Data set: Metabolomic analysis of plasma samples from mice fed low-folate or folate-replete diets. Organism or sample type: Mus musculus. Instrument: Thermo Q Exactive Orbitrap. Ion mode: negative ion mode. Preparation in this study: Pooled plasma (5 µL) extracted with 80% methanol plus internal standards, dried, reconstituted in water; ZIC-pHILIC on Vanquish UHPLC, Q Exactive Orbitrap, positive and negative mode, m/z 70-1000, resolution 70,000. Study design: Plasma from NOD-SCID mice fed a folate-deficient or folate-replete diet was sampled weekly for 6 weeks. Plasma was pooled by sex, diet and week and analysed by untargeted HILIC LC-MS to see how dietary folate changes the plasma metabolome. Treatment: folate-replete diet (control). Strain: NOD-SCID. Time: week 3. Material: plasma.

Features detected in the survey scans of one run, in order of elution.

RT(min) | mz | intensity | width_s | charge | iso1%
6.83 | 106.981 | 4.2e4 | 11 | - | -
6.83 | 146.974 | 4.1e4 | 6 | - | -
6.83 | 224.028 | 4.1e4 | 22 | - | -
6.83 | 189.058 | 3.2e4 | 14 | - | -
6.85 | 335.116 | 3.7e5 | 11 | 1 | 13
6.85 | 125.991 | 2.1e5 | 13 | - | -
6.85 | 267.035 | 2.0e5 | 16 | - | -
6.85 | 465.305 | 1.4e5 | 45 | 1 | 29
6.85 | 222.013 | 1.2e5 | 14 | - | -
6.85 | 431.104 | 8.7e4 | 7 | 1 | 35
6.85 | 199.098 | 8.1e4 | 60 | - | -
6.85 | 378.965 | 6.4e4 | 16 | - | -
6.85 | 187.062 | 6.2e4 | 134 | - | -
6.85 | 203.042 | 5.8e4 | 12 | - | -
6.85 | 349.113 | 5.6e4 | 12 | - | -
6.85 | 156.031 | 5.4e4 | 26 | - | -
6.85 | 201.018 | 5.3e4 | 14 | - | -
6.85 | 413.094 | 5.1e4 | 14 | - | -
6.85 | 318.001 | 4.2e4 | 13 | - | -
6.85 | 179.002 | 3.6e4 | 16 | - | -
6.85 | 386.183 | 3.5e4 | 8 | - | -
6.85 | 94.069 | 3.3e4 | 71 | - | -
6.87 | 345.013 | 3.2e5 | 15 | 1 | 13
6.87 | 173.057 | 3.1e5 | 15 | - | -
6.87 | 387.078 | 2.2e5 | 11 | - | -
6.87 | 199.038 | 2.2e5 | 15 | - | -
6.87 | 290.094 | 1.8e5 | 9 | - | -
6.87 | 148.044 | 1.7e5 | 12 | - | -
6.87 | 158.083 | 1.3e5 | 14 | - | -
6.87 | 130.051 | 1.1e5 | 16 | - | -
6.87 | 246.067 | 1.1e5 | 9 | - | -
6.87 | 203.068 | 9.1e4 | 13 | - | -
6.87 | 223.083 | 8.6e4 | 12 | - | -
6.87 | 83.014 | 8.6e4 | 13 | - | -
6.87 | 124.954 | 8.2e4 | 12 | - | -
6.87 | 147.050 | 7.9e4 | 15 | - | -
6.87 | 404.124 | 6.8e4 | 8 | - | -
6.87 | 125.025 | 6.2e4 | 15 | - | -
6.87 | 317.019 | 5.5e4 | 12 | - | -
6.87 | 243.088 | 5.3e4 | 129 | - | -
6.87 | 172.993 | 4.7e4 | 46 | - | -
6.87 | 325.185 | 4.7e4 | 59 | - | -
6.87 | 207.069 | 4.6e4 | 15 | - | -
6.87 | 465.055 | 3.9e4 | 8 | - | -
6.87 | 298.762 | 3.8e4 | 39 | - | -
6.87 | 249.025 | 3.6e4 | 16 | - | -
6.87 | 374.088 | 3.3e4 | 13 | - | -
6.87 | 756.561 | 3.2e4 | 25 | - | -
6.87 | 305.764 | 3.1e4 | 29 | - | -
6.89 | 278.125 | 2.7e5 | 15 | - | -
6.89 | 300.987 | 2.4e5 | 18 | 1 | 14
6.89 | 207.831 | 2.2e5 | 74 | - | -
6.89 | 163.067 | 8.4e4 | 16 | - | -
6.89 | 289.017 | 7.4e4 | 18 | - | -
6.89 | 174.017 | 5.5e4 | 12 | - | -
6.89 | 266.039 | 5.5e4 | 16 | - | -
6.89 | 185.869 | 5.4e4 | 76 | - | -
6.89 | 386.082 | 4.6e4 | 9 | - | -
6.89 | 284.139 | 3.6e4 | 11 | - | -
6.91 | 93.046 | 2.8e5 | 14 | - | -
6.91 | 369.062 | 2.6e5 | 9 | 1 | 13
6.91 | 167.035 | 1.1e5 | 11 | - | -
6.91 | 183.042 | 6.1e4 | 16 | - | -
6.91 | 112.041 | 4.2e4 | 41 | - | -
6.91 | 256.094 | 4.2e4 | 11 | - | -
6.91 | 110.025 | 4.1e4 | 72 | - | -
6.91 | 97.030 | 3.6e4 | 29 | - | -
6.91 | 698.491 | 3.3e4 | 19 | - | -
6.93 | 143.035 | 1.3e5 | 25 | - | -
6.93 | 234.935 | 1.2e5 | 16 | - | -
6.93 | 102.020 | 6.4e4 | 15 | - | -
6.93 | 243.053 | 6.2e4 | 9 | - | -
6.93 | 225.969 | 5.6e4 | 12 | - | -
6.93 | 244.060 | 5.5e4 | 14 | - | -
6.93 | 287.798 | 3.7e4 | 60 | - | -
6.95 | 265.045 | 2.2e5 | 14 | 1 | 11
6.95 | 292.768 | 1.4e5 | 45 | - | -
6.95 | 172.008 | 1.3e5 | 13 | - | -
6.95 | 236.932 | 7.3e4 | 15 | - | -
6.95 | 189.037 | 3.4e4 | 11 | - | -
6.95 | 84.009 | 3.4e4 | 137 | - | -
6.97 | 216.100 | 1.7e5 | 15 | - | -
6.97 | 454.151 | 4.7e4 | 16 | - | -
6.97 | 198.008 | 4.6e4 | 12 | - | -
6.97 | 312.732 | 3.6e4 | 53 | - | -
6.97 | 279.129 | 3.6e4 | 11 | - | -
6.97 | 210.078 | 3.3e4 | 22 | - | -
6.97 | 185.023 | 3.2e4 | 13 | - | -
6.99 | 294.766 | 1.9e5 | 52 | - | -
6.99 | 187.025 | 5.9e4 | 33 | - | -
6.99 | 207.051 | 3.2e4 | 17 | - | -
7.01 | 230.104 | 1.3e5 | 17 | - | -
7.01 | 102.056 | 9.2e4 | 15 | - | -
7.01 | 173.093 | 5.3e4 | 24 | - | -
7.01 | 305.038 | 4.4e4 | 11 | - | -
7.03 | 320.049 | 5.6e4 | 14 | - | -
7.03 | 153.067 | 3.4e4 | 20 | - | -
7.05 | 105.936 | 3.4e5 | 229 | - | -
7.05 | 173.958 | 2.1e5 | 27 | 1 | 15
7.05 | 161.010 | 1.5e5 | 14 | - | -
7.05 | 376.072 | 6.4e4 | 13 | - | -
7.05 | 360.972 | 4.5e4 | 13 | - | -
7.05 | 276.800 | 3.5e4 | 47 | - | -
7.07 | 232.925 | 3.4e5 | 54 | - | -
7.07 | 221.067 | 1.8e5 | 13 | - | -
7.07 | 114.902 | 4.2e4 | 74 | - | -
7.07 | 312.012 | 3.8e4 | 38 | - | -
7.07 | 147.067 | 3.7e4 | 17 | - | -
7.07 | 140.978 | 3.6e4 | 39 | - | -
7.09 | 155.947 | 9.2e4 | 34 | - | -
7.09 | 156.944 | 6.6e4 | 28 | - | -
7.09 | 358.881 | 5.6e4 | 48 | - | -
7.09 | 281.113 | 4.3e4 | 25 | - | -
7.11 | 298.914 | 8.4e4 | 40 | - | -
7.11 | 254.104 | 4.3e4 | 137 | - | -
7.11 | 116.066 | 3.8e4 | 14 | - | -
7.11 | 169.124 | 3.7e4 | 101 | - | -
7.11 | 221.119 | 3.4e4 | 92 | - | -
7.11 | 130.932 | 3.3e4 | 15 | - | -
7.13 | 174.955 | 1.5e5 | 26 | - | -
7.15 | 75.009 | 3.1e5 | 13 | - | -
7.15 | 128.072 | 1.8e5 | 12 | - | -
7.15 | 242.044 | 1.6e5 | 14 | - | -
7.15 | 143.047 | 1.2e5 | 12 | - | -
7.15 | 113.036 | 5.9e4 | 18 | - | -
7.15 | 186.078 | 5.2e4 | 40 | - | -
7.15 | 216.071 | 4.1e4 | 11 | - | -
7.15 | 470.010 | 3.6e4 | 44 | - | -
7.15 | 234.922 | 3.2e4 | 78 | - | -
7.17 | 293.115 | 3.5e5 | 15 | 1 | 20
7.17 | 127.077 | 1.2e5 | 21 | - | -
7.17 | 157.026 | 8.1e4 | 12 | - | -
7.17 | 116.075 | 7.4e4 | 13 | - | -
7.17 | 138.860 | 6.2e4 | 25 | - | -
7.17 | 197.082 | 6.1e4 | 20 | - | -
7.17 | 869.126 | 5.3e4 | 51 | - | -
7.17 | 259.921 | 4.7e4 | 91 | - | -
7.17 | 320.896 | 4.5e4 | 38 | - | -
7.17 | 228.994 | 4.1e4 | 44 | - | -
7.17 | 344.148 | 4.1e4 | 24 | - | -
7.19 | 233.078 | 1.2e5 | 14 | - | -
7.19 | 310.130 | 9.4e4 | 85 | - | -
7.19 | 218.112 | 5.1e4 | 15 | - | -
7.19 | 194.069 | 4.9e4 | 14 | - | -
7.21 | 168.078 | 9.8e4 | 15 | - | -
7.21 | 194.940 | 6.4e4 | 51 | - | -
7.21 | 189.077 | 5.5e4 | 33 | - | -
7.21 | 117.069 | 4.9e4 | 13 | - | -
7.21 | 327.160 | 4.6e4 | 15 | - | -
7.21 | 286.913 | 3.5e4 | 37 | - | -
7.21 | 221.083 | 3.4e4 | 31 | - | -
7.23 | 171.067 | 2.7e5 | 19 | 1 | 10
7.23 | 250.073 | 1.9e5 | 17 | - | -
7.23 | 206.047 | 1.4e5 | 61 | - | -
7.23 | 255.133 | 1.1e5 | 14 | - | -
7.23 | 254.016 | 8.0e4 | 31 | - | -
7.23 | 125.036 | 5.1e4 | 34 | - | -
7.23 | 241.120 | 4.9e4 | 13 | - | -
7.23 | 204.914 | 4.8e4 | 51 | - | -
7.23 | 156.064 | 3.7e4 | 11 | - | -
7.23 | 290.030 | 3.3e4 | 40 | - | -
7.23 | 343.065 | 3.2e4 | 31 | - | -
7.25 | 290.038 | 1.2e5 | 15 | - | -
7.25 | 390.982 | 5.2e4 | 17 | - | -
7.25 | 153.093 | 4.8e4 | 45 | - | -
7.25 | 371.976 | 3.6e4 | 11 | - | -
7.25 | 269.104 | 3.5e4 | 97 | - | -
7.27 | 217.109 | 3.8e5 | 17 | - | -
7.27 | 223.799 | 3.8e5 | 70 | - | -
7.27 | 121.082 | 8.5e4 | 12 | - | -
7.27 | 248.925 | 4.0e4 | 12 | - | -
7.27 | 461.161 | 3.7e4 | 44 | - | -
7.29 | 225.796 | 2.1e5 | 70 | - | -
7.29 | 294.994 | 1.0e5 | 18 | - | -
7.29 | 868.696 | 9.4e4 | 34 | - | -
7.29 | 868.840 | 9.1e4 | 15 | - | -
7.29 | 868.983 | 5.7e4 | 32 | - | -
7.29 | 377.143 | 4.7e4 | 59 | - | -
7.29 | 884.544 | 3.4e4 | 72 | - | -
7.29 | 185.094 | 3.1e4 | 24 | - | -
7.31 | 372.972 | 9.6e4 | 20 | - | -
7.31 | 188.940 | 5.2e4 | 40 | - | -
7.31 | 217.072 | 4.1e4 | 41 | - | -
7.35 | 276.932 | 8.0e4 | 88 | - | -
7.35 | 162.961 | 6.6e4 | 36 | - | -
7.35 | 304.067 | 6.3e4 | 17 | - | -
7.35 | 228.932 | 4.2e4 | 53 | - | -
7.37 | 165.077 | 8.5e4 | 13 | - | -
7.37 | 181.037 | 7.8e4 | 14 | - | -
7.37 | 280.904 | 6.0e4 | 41 | - | -
7.38 | 366.081 | 5.6e4 | 17 | - | -
7.40 | 220.937 | 5.2e4 | 44 | - | -
7.42 | 300.040 | 1.6e5 | 20 | - | -
7.42 | 325.145 | 4.9e4 | 13 | - | -
7.44 | 187.098 | 3.3e5 | 23 | 1 | 13
7.44 | 326.962 | 1.8e5 | 13 | - | -
7.44 | 402.135 | 1.2e5 | 23 | 1 | 23
7.44 | 345.024 | 1.1e5 | 11 | - | -
7.44 | 404.939 | 8.9e4 | 12 | - | -
7.44 | 174.978 | 5.2e4 | 12 | - | -
